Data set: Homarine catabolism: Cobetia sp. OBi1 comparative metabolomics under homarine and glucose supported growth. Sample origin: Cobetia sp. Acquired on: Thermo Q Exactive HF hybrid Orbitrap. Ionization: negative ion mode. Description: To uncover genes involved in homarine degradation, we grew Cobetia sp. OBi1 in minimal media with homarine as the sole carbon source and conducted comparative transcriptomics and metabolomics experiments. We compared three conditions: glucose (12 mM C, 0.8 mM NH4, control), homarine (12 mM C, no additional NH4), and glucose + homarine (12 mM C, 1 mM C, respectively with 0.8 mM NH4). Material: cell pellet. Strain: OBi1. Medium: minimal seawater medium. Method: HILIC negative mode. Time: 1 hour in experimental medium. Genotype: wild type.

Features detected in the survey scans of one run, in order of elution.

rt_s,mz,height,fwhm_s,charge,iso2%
832,122.035,2.7e5,4,-,-
832,159.067,2.4e5,3,-,-
832,189.078,1.7e5,3,-,-
833,93.008,2.2e5,4,-,-
833,90.009,1.9e5,5,-,-
833,162.067,1.5e5,8,-,-
834,178.912,2.0e5,15,-,-
834,87.019,1.9e5,554,-,-
836,218.905,2.6e5,12,-,-
837,314.866,2.1e5,16,-,-
837,124.954,1.7e5,11,-,-
838,412.845,1.9e5,12,-,-
839,435.921,1.5e5,11,-,-
840,81.952,2.5e5,8,-,-
840,232.883,2.0e5,9,-,-
840,145.013,1.6e5,10,-,-
842,130.040,2.7e5,25,-,-
842,87.044,2.2e5,500,-,-
843,118.040,2.4e5,6,-,-
844,186.078,2.7e5,5,-,-
844,149.046,2.0e5,5,-,-
844,113.035,1.9e5,7,-,-
844,136.939,1.0e5,22,-,-
845,107.024,2.2e5,11,-,-
845,67.029,1.8e5,7,-,-
845,65.997,1.3e5,7,-,-
847,259.840,1.9e5,14,-,-
847,61.036,1.6e5,13,-,-
847,177.078,1.4e5,7,-,-
848,215.010,1.0e5,51,-,-
849,214.080,2.0e5,157,-,-
849,196.885,1.4e5,13,-,-
849,180.942,5.7e4,8,-,-
850,105.018,1.6e5,11,-,-
850,115.039,1.0e5,24,-,-
850,402.012,6.9e4,14,-,-
850,611.145,6.8e4,9,-,-
851,146.024,9.0e4,73,-,-
852,138.984,1.1e5,10,-,-
852,228.051,1.0e5,12,-,-
